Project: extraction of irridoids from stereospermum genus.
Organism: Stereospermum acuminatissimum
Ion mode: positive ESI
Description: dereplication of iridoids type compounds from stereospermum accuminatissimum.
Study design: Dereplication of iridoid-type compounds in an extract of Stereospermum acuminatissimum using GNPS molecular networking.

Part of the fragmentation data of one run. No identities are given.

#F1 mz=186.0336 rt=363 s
MZ	relative abundance [%]
78.9963	6
88.9526	2
97.0078	74
99.0031	4
101.0179	10
102.9971	13
105.0330	3
107.9578	3
108.0893	3
115.0190	6
116.9634	3
120.0234	3
121.0085	13
122.0680	3
122.9743	3
123.9926	4
127.9543	3
131.0042	4
131.9744	3
134.9745	4
137.0386	7
139.0182	40
141.0147	6
142.9796	4
143.9805	6
144.0242	8
145.0082	32
162.0345	16
163.0184	37
164.0208	2
164.0339	3
164.9820	5
170.9776	3
174.9764	3
181.0294	100
186.0348	2

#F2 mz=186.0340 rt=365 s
MZ	relative abundance [%]
78.9976	3
79.0207	2
97.0075	46
99.0050	3
101.0178	6
102.9965	6
104.9926	2
107.9492	2
108.9583	3
111.0798	2
115.0188	3
116.9636	3
119.0291	2
120.0261	2
121.0076	6
121.0656	3
123.9919	4
124.9570	2
127.9539	2
131.0032	2
134.9741	5
137.0389	5
138.0326	3
139.0182	49
141.0135	4
143.9775	3
144.0221	6
145.0065	11
146.0196	5
150.9487	3
162.0347	7
163.0182	38
164.0284	4
164.9748	3
181.0290	100
182.0325	4

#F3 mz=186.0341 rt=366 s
MZ	relative abundance [%]
68.9512	4
78.9966	5
93.0694	3
97.0075	61
101.0172	11
102.9967	11
108.9573	7
109.0652	5
111.0428	4
116.9649	4
119.0286	8
120.0230	3
121.0076	13
122.0106	3
134.9742	4
137.0390	7
137.0589	3
139.0180	44
140.0219	4
143.9811	3
144.0233	3
145.0081	14
146.0162	4
148.0276	3
153.0341	3
154.9898	5
162.0351	5
163.0180	42
163.0411	4
163.9771	3
164.0292	12
164.9816	3
172.0075	3
181.0286	100
181.9879	5
182.0334	7

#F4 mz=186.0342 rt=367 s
MZ	relative abundance [%]
67.9520	3
78.9983	3
95.0196	3
97.0080	52
99.0123	2
101.0184	8
102.9967	7
104.9919	3
108.9580	6
111.0229	3
115.0186	4
116.9662	3
120.0209	3
121.0079	14
124.9909	4
125.9620	3
134.9731	5
135.0423	3
137.0384	8
139.0184	51
139.0755	2
140.0206	3
141.0123	3
145.0073	26
149.9852	3
153.0560	2
154.9067	5
157.0288	4
162.0339	14
163.0178	28
163.0401	2
164.0268	6
164.9835	4
181.0287	100
181.9883	3
182.0312	7

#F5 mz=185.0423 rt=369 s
MZ	relative abundance [%]
67.9506	2
78.9959	3
79.0530	2
88.9689	2
97.0073	52
98.9589	3
101.0177	5
102.9966	7
105.0449	2
107.9592	2
108.9567	2
115.9842	2
120.0243	5
121.0078	18
123.9917	7
134.9742	3
137.0275	9
139.0183	43
141.0136	3
143.9801	8
144.0222	5
144.9880	5
145.0081	43
150.9518	2
154.9067	5
156.0354	2
159.9777	2
160.0522	3
162.0340	7
163.0183	52
164.0319	4
169.9912	2
178.0219	2
179.0124	3
181.0279	100
181.0657	3

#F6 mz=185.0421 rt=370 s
MZ	relative abundance [%]
47.9975	3
62.0177	2
78.0131	2
78.9972	6
93.0750	2
95.0500	3
97.0079	55
101.0186	7
102.9961	4
104.9930	4
105.9821	2
119.0283	4
121.0079	16
123.9928	5
124.9738	3
131.9728	4
134.9758	3
137.0298	8
138.0315	5
139.0185	47
141.0164	3
144.0234	3
144.9873	13
145.0072	17
145.9866	2
149.1363	2
153.0359	2
153.0535	2
153.9905	2
154.9082	2
157.0295	3
162.0344	13
162.9602	2
163.0185	44
169.0484	3
181.0290	100

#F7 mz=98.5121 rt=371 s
MZ	relative abundance [%]
55.9336	15
56.0482	8
56.9641	52
58.0283	94
58.0455	15
68.9521	17
69.0331	13
72.9377	7
74.9741	8
85.9629	10
87.0036	100
88.0236	10
90.9501	16
95.0094	25
96.0093	65
97.0094	34

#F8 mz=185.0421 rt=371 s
MZ	relative abundance [%]
79.0221	3
90.9030	3
97.0078	51
99.0018	3
101.0161	7
102.9967	15
106.9792	3
111.0792	3
118.8410	2
119.9643	3
121.0079	10
123.9917	12
125.0598	4
131.0035	2
131.9730	5
134.9218	3
137.0302	16
138.0320	3
139.0185	38
141.0132	6
142.0343	3
143.9811	4
144.9879	5
145.0074	33
145.9856	3
153.9989	3
154.9064	3
162.0337	12
162.9613	3
163.0185	43
163.9757	3
164.0303	5
168.9966	3
170.0560	2
181.0286	100
182.0326	3

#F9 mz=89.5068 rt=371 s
MZ	relative abundance [%]
55.0408	6
55.9338	34
57.9347	4
67.9519	5
68.9518	20
85.9637	6
86.9437	4
86.9625	5
87.0039	100

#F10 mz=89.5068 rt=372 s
MZ	relative abundance [%]
55.9340	29
68.9525	25
72.0460	7
86.0043	8
86.9614	8
87.0045	100

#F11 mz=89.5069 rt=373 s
MZ	relative abundance [%]
53.9401	9
55.9343	68
68.9525	49
85.0027	21
86.0067	32
87.0038	100

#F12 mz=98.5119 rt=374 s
MZ	relative abundance [%]
58.0275	80
68.9534	39
69.0464	14
72.9353	15
74.9771	11
77.9634	13
86.0060	26
87.0044	100
90.9475	20
93.9567	17
94.0122	18
95.0093	22
96.0092	93
97.0114	23
